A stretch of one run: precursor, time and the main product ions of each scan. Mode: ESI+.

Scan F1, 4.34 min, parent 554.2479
dominant, above 70% of base peak at m/z 554.245.
minor, 10-30% at m/z 184.076 536.242 551.386 552.397.
trace, below 10% at m/z 102.093 184.044 319.239 413.260 414.303 502.254 537.241 538.260 539.243 551.306 551.351 552.256 552.298.

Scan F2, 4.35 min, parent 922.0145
dominant, above 70% of base peak at m/z 922.004.
trace, below 10% at m/z 245.069 301.051 307.055 462.271 465.179 480.275 510.288 521.310 528.224 536.256 554.258 598.107 660.242 762.127.

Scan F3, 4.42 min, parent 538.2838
dominant, above 70% of base peak at m/z 148.002 502.255.
major, 30-70% at m/z 503.267.
minor, 10-30% at m/z 404.249 520.272.
trace, below 10% at m/z 274.154 386.243 405.245 405.274 441.310 484.247 485.245 502.147 503.210 520.226 521.260 535.259 536.320.

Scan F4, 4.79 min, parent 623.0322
dominant, above 70% of base peak at m/z 540.007 623.030.
major, 30-70% at m/z 477.987 558.016.
minor, 10-30% at m/z 331.950 393.968 413.974 415.970 455.985 475.994 541.006.
trace, below 10% at m/z 289.939 290.933 333.949 351.962 373.959 457.974 478.991.

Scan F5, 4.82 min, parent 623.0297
dominant, above 70% of base peak at m/z 540.004 623.033.
major, 30-70% at m/z 477.989 558.014.
minor, 10-30% at m/z 331.954 393.967 413.976 415.975 455.991 475.994 541.007.
trace, below 10% at m/z 287.944 289.945 290.929 351.954 353.955 457.986 559.029.

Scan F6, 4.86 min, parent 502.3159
dominant, above 70% of base peak at m/z 502.317.
minor, 10-30% at m/z 464.281.
trace, below 10% at m/z 107.088 126.022 149.128 159.119 177.127 187.145 213.165 215.184 243.212 257.183 302.144 339.269 465.202 465.275 466.268 500.300.

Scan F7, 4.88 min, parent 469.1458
dominant, above 70% of base peak at m/z 469.145.
minor, 10-30% at m/z 233.074 338.260.
trace, below 10% at m/z 131.085 185.132 209.132 213.164 243.157 253.134 277.069 319.247 320.246 334.268 337.240 412.290 413.285 452.266 454.310.

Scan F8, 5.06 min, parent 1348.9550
dominant, above 70% of base peak at m/z 432.309.
major, 30-70% at m/z 414.299 450.320.
minor, 10-30% at m/z 415.302 433.313 451.324 899.637.
trace, below 10% at m/z 416.305 434.316 452.327 900.641 901.646.

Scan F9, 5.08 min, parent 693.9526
dominant, above 70% of base peak at m/z 414.305.
major, 30-70% at m/z 367.241 415.304 472.304 486.248 506.277.
minor, 10-30% at m/z 368.245 432.307 473.292 488.272 507.286 524.283.
trace, below 10% at m/z 201.165 321.256 472.223 487.244 489.287 504.249.

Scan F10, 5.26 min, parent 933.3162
dominant, above 70% of base peak at m/z 312.288.
major, 30-70% at m/z 294.277.
minor, 10-30% at m/z 313.292.
trace, below 10% at m/z 295.280 314.295 622.030.

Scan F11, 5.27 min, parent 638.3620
dominant, above 70% of base peak at m/z 294.277 312.287.
minor, 10-30% at m/z 295.281 313.287.
trace, below 10% at m/z 264.268 266.282 296.281 314.290.

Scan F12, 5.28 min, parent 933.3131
dominant, above 70% of base peak at m/z 312.288.
major, 30-70% at m/z 294.278.
minor, 10-30% at m/z 313.292.
trace, below 10% at m/z 295.282.

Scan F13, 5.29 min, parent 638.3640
dominant, above 70% of base peak at m/z 294.278 312.287.
minor, 10-30% at m/z 295.281 313.288.
trace, below 10% at m/z 104.102 109.104 135.040 203.100 263.155 264.260 275.175 294.182 295.232 296.280 301.120 312.229 314.293 546.210.

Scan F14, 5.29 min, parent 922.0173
dominant, above 70% of base peak at m/z 922.013.
major, 30-70% at m/z 472.298.
minor, 10-30% at m/z 184.068 312.292 473.295.
trace, below 10% at m/z 181.078 221.117 300.287 313.293 470.320 471.299 471.334 491.292 513.303 790.958.

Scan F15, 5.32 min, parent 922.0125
dominant, above 70% of base peak at m/z 922.012.
minor, 10-30% at m/z 472.286.
trace, below 10% at m/z 104.093 155.114 297.229 472.249 473.267 473.312 490.314 494.257 678.001 862.446.

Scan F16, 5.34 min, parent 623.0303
dominant, above 70% of base peak at m/z 540.005 623.032.
major, 30-70% at m/z 477.989 558.018.
minor, 10-30% at m/z 331.955 393.973 413.973 415.970 455.987 475.997.
trace, below 10% at m/z 287.943 289.949 291.940 311.949 351.951 395.969 457.984 541.012.

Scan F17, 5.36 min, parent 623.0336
dominant, above 70% of base peak at m/z 540.004 623.032.
major, 30-70% at m/z 477.988 558.015.
minor, 10-30% at m/z 331.952 351.960 393.968 413.982 415.970 455.985 475.995 541.007.
trace, below 10% at m/z 269.934 287.945 289.943 353.951 457.984 478.985.

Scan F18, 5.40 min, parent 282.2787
dominant, above 70% of base peak at m/z 282.278.
major, 30-70% at m/z 252.263 264.265.
minor, 10-30% at m/z 184.072 262.251 265.266.
trace, below 10% at m/z 95.085 97.065 107.087 173.117 196.925 212.208 222.212 240.954 253.274 255.984 262.080 263.260.

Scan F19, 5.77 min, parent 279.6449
dominant, above 70% of base peak at m/z 184.072.
major, 30-70% at m/z 216.973.
minor, 10-30% at m/z 104.104 149.010 167.022 185.074 190.963 228.976 240.095.
trace, below 10% at m/z 112.990 131.000 139.028 172.951 181.030 224.098 244.034 258.039 273.000.

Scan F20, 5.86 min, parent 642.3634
dominant, above 70% of base peak at m/z 339.287.
major, 30-70% at m/z 188.090.
minor, 10-30% at m/z 122.058 152.070 206.102 340.291 540.310 558.317.
trace, below 10% at m/z 140.067 170.083 189.088 220.035 294.076 337.100 339.207 541.310 559.322 588.325.

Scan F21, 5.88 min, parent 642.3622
dominant, above 70% of base peak at m/z 339.288.
major, 30-70% at m/z 188.091.
minor, 10-30% at m/z 122.059 140.072 152.070 206.103 220.035 294.072 340.289 540.303 558.297 558.323.
trace, below 10% at m/z 111.119 126.057 184.073 276.060 341.290 559.316.

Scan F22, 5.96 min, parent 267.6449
dominant, above 70% of base peak at m/z 184.073.
minor, 10-30% at m/z 104.105 130.998 149.016 216.972 228.978.
trace, below 10% at m/z 98.982 133.103 143.014 148.969 167.014 172.952 185.077 190.965 223.195 244.017 246.971 258.041.

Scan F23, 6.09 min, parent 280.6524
dominant, above 70% of base peak at m/z 184.072.
major, 30-70% at m/z 104.107.
minor, 10-30% at m/z 95.084 130.998 149.013 216.977 228.972 240.099.
trace, below 10% at m/z 109.099 112.988 124.998 149.134 167.017 181.022 190.961 210.966 246.992 258.034.

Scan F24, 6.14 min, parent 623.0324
dominant, above 70% of base peak at m/z 540.007 623.028.
major, 30-70% at m/z 477.989 558.019.
minor, 10-30% at m/z 331.951 351.959 393.970 413.975 415.968 455.984 475.994 541.012.
trace, below 10% at m/z 287.952 289.948 290.921 291.940 329.956 457.980.

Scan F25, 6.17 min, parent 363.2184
dominant, above 70% of base peak at m/z 105.000.
minor, 10-30% at m/z 123.119 163.078 177.023 195.036 296.017.
trace, below 10% at m/z 134.105 136.929 164.037 172.960 190.040 239.994 242.178 243.095 245.143 314.033 361.228 361.312.

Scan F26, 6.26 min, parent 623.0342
dominant, above 70% of base peak at m/z 540.005 623.032.
major, 30-70% at m/z 477.987.
minor, 10-30% at m/z 331.959 393.966 413.973 415.968 455.985 475.994 541.000 558.016.
trace, below 10% at m/z 283.006 289.932 290.932 333.950 351.960 365.136 373.963.

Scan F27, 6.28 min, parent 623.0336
dominant, above 70% of base peak at m/z 540.004 623.032.
major, 30-70% at m/z 477.985 558.018.
minor, 10-30% at m/z 289.940 331.957 351.959 393.970 413.979 415.970 455.986 475.999 541.007.
trace, below 10% at m/z 269.939 321.226 373.964 395.967 457.983.

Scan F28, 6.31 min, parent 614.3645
dominant, above 70% of base peak at m/z 341.303.
major, 30-70% at m/z 158.080.
minor, 10-30% at m/z 122.057 140.070 146.977 176.092 342.308 487.285.
trace, below 10% at m/z 220.040 294.076 335.109 337.097 341.229 342.259 343.301 542.326 546.322 560.331.

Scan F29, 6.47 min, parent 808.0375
dominant, above 70% of base peak at m/z 546.350.
major, 30-70% at m/z 104.106 487.280 547.356.
minor, 10-30% at m/z 488.280.
trace, below 10% at m/z 104.078 184.071 416.249 524.361 525.372 546.258 547.266 548.355.

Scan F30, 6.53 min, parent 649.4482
dominant, above 70% of base peak at m/z 649.449.
minor, 10-30% at m/z 337.100.
trace, below 10% at m/z 135.084 163.019 184.073 192.099 252.084 290.087 302.112 317.204 326.205 338.107 339.273 365.208 375.254 460.224 647.343 647.405.

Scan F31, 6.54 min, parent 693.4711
dominant, above 70% of base peak at m/z 693.475.
trace, below 10% at m/z 104.110 176.127 184.041 184.074 288.909 324.294 331.952 337.104 338.115 365.129 367.233 373.231 375.223 375.255 487.290 534.244 691.383.

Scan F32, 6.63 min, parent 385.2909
dominant, above 70% of base peak at m/z 385.286.
trace, below 10% at m/z 119.081 159.101 184.075 198.880 221.159 245.156 287.195 327.064.

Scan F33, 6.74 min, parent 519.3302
dominant, above 70% of base peak at m/z 184.073.
major, 30-70% at m/z 519.327.
minor, 10-30% at m/z 104.107 459.252.
trace, below 10% at m/z 102.048 133.082 177.109 188.103 188.957 243.154 258.110 328.198 427.305 441.287 460.260 461.251 517.294 517.353.

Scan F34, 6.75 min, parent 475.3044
dominant, above 70% of base peak at m/z 475.302.
minor, 10-30% at m/z 473.320.
trace, below 10% at m/z 133.088 142.093 177.107 186.102 210.007 221.136 222.193 255.198 256.894 289.137 346.134 402.333 437.223 456.348 472.299 472.335.

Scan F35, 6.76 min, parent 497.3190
dominant, above 70% of base peak at m/z 184.072.
minor, 10-30% at m/z 104.105 497.317.
trace, below 10% at m/z 124.985 124.999 185.075 258.109 313.249 313.278 478.333.

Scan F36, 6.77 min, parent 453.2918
dominant, above 70% of base peak at m/z 453.292.
minor, 10-30% at m/z 133.085 177.107.
trace, below 10% at m/z 153.087 189.121 201.168 211.190 217.047 217.112 217.207 313.277 339.272 340.261 377.179 414.317 437.224 451.241 451.325.

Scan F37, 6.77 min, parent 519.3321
dominant, above 70% of base peak at m/z 184.073.
minor, 10-30% at m/z 104.106 459.252 519.329.
trace, below 10% at m/z 130.088 140.068 146.982 185.078 188.088 258.116 269.064 271.179 313.274 415.214 460.238 504.358 517.342 517.375.

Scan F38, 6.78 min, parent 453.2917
dominant, above 70% of base peak at m/z 453.293.
minor, 10-30% at m/z 133.086 177.113 217.185 283.165 322.259 335.172 414.314.
trace, below 10% at m/z 140.071 201.161 204.143 238.151 277.035 284.185 339.269 340.274 391.171 430.128.

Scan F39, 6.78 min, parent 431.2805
dominant, above 70% of base peak at m/z 431.278.
minor, 10-30% at m/z 217.157 226.940 395.353 413.373 414.374 429.169 429.322.
trace, below 10% at m/z 156.125 158.959 166.030 175.144 203.179 241.188 277.246 337.206 394.194 395.329.

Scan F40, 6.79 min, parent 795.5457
dominant, above 70% of base peak at m/z 795.544.
trace, below 10% at m/z 177.120.

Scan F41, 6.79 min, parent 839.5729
dominant, above 70% of base peak at m/z 839.570.
trace, below 10% at m/z 104.110 184.071 185.081 249.133 255.236 309.178 343.233 414.294 432.312 481.342 487.270 503.197 529.306 546.363 567.240 640.052 836.493.

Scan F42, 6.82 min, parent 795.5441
dominant, above 70% of base peak at m/z 795.544.
trace, below 10% at m/z 104.111 131.084 175.032 184.078 200.834 255.234 265.162 291.226 349.245 379.146 425.252 428.916 459.254 472.304 645.333 663.487 793.509.

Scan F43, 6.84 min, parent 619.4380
dominant, above 70% of base peak at m/z 619.437.
trace, below 10% at m/z 289.940 331.952 351.963 393.971 413.976 415.974 455.987 457.982 475.990 477.918 477.990 540.007 558.018.

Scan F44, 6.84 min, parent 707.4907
dominant, above 70% of base peak at m/z 707.492.
minor, 10-30% at m/z 184.072.
trace, below 10% at m/z 184.030 185.073 381.242 381.296 382.226.

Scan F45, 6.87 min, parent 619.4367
dominant, above 70% of base peak at m/z 619.438.
minor, 10-30% at m/z 540.004.
trace, below 10% at m/z 289.945 331.946 333.956 351.967 373.956 391.972 393.970 413.972 415.970 455.985 475.987 477.990 478.979 541.009 558.018 617.370.

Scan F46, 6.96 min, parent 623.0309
dominant, above 70% of base peak at m/z 540.003 623.033.
major, 30-70% at m/z 477.985 558.013.
minor, 10-30% at m/z 393.969 413.979 415.979 455.991 475.994 541.004 620.446.
trace, below 10% at m/z 289.942 311.940 329.954 331.955 351.955 352.947 619.439.

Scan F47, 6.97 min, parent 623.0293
dominant, above 70% of base peak at m/z 540.006 623.032.
major, 30-70% at m/z 477.986 558.015.
minor, 10-30% at m/z 331.953 393.968 413.976 415.971 455.988 475.994.
trace, below 10% at m/z 287.947 289.937 351.962 373.958 457.984 541.014 619.429 620.436.

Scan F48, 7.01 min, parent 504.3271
dominant, above 70% of base peak at m/z 504.327.
minor, 10-30% at m/z 133.083 177.112 501.329.
trace, below 10% at m/z 97.101 119.085 129.057 173.075 175.090 184.077 221.145 331.166 365.205 370.279 461.264 501.363 501.411 502.340.

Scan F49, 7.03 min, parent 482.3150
dominant, above 70% of base peak at m/z 482.315.
minor, 10-30% at m/z 341.311.
trace, below 10% at m/z 104.106 121.094 133.089 184.061 205.144 217.165 281.311 310.302 311.279 339.209 339.253 340.273 342.301 364.195 462.380 466.423.

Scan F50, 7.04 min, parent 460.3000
dominant, above 70% of base peak at m/z 460.297.
minor, 10-30% at m/z 133.084 153.090 177.112 232.116 443.320 457.306 458.253.
trace, below 10% at m/z 152.040 196.035 196.101 265.202 279.156 331.233 391.171 399.368 439.322 443.355.

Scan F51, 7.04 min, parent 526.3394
dominant, above 70% of base peak at m/z 184.073.
minor, 10-30% at m/z 104.103 341.305 524.370.
trace, below 10% at m/z 105.107 185.075 233.082 296.264 342.308 451.325 506.356 507.366 524.299 526.335.

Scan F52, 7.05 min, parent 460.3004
dominant, above 70% of base peak at m/z 460.298.
minor, 10-30% at m/z 133.089 195.003 229.141 457.328 458.287.
trace, below 10% at m/z 95.049 105.031 107.083 131.056 153.091 184.066 196.007 227.136 323.195 329.202 358.239 444.355.

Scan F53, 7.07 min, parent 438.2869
dominant, above 70% of base peak at m/z 438.289.
minor, 10-30% at m/z 133.088 137.135 147.136 155.009 170.113 225.076 226.062 265.189 273.186 399.263 436.312 436.341.

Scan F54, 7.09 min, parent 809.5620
dominant, above 70% of base peak at m/z 809.560.
trace, below 10% at m/z 146.979 177.023 184.073 276.070 299.197 300.198 331.193 335.262 476.298 510.325 551.333.

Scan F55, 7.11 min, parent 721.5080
dominant, above 70% of base peak at m/z 721.507.
trace, below 10% at m/z 721.245.

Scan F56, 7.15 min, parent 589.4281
dominant, above 70% of base peak at m/z 589.427.
minor, 10-30% at m/z 411.363.
trace, below 10% at m/z 393.213 412.365 429.374 509.276.

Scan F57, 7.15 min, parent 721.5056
dominant, above 70% of base peak at m/z 721.508.
minor, 10-30% at m/z 373.206.
trace, below 10% at m/z 146.983 171.108 184.036 184.070 347.198 365.259 367.270 373.127 374.213 383.309 391.257 414.298 531.314 542.494 718.414 719.301.

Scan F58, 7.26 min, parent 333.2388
dominant, above 70% of base peak at m/z 333.235.
minor, 10-30% at m/z 161.135.
trace, below 10% at m/z 133.095 149.052 150.989 151.116 162.958 173.034 196.990 263.098.

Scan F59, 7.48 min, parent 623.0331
dominant, above 70% of base peak at m/z 540.005 623.032.
major, 30-70% at m/z 477.990 558.016.
minor, 10-30% at m/z 125.990 289.942 331.953 393.964 413.973 415.967 455.985 475.994 541.009.
trace, below 10% at m/z 274.929 287.945 351.962 457.986 539.904.

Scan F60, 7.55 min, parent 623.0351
dominant, above 70% of base peak at m/z 540.007 623.032.
major, 30-70% at m/z 477.988.
minor, 10-30% at m/z 351.958 393.971 413.974 455.987 475.995 541.009 558.011.
trace, below 10% at m/z 245.939 287.945 289.940 290.930 331.954 415.929 415.967 478.999.

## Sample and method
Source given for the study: animalia
Instrument: maXis
Preparation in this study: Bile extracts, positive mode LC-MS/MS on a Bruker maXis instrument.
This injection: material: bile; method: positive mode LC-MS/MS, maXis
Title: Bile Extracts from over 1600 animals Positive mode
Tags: Bile Acids, Animals, Bile Salts
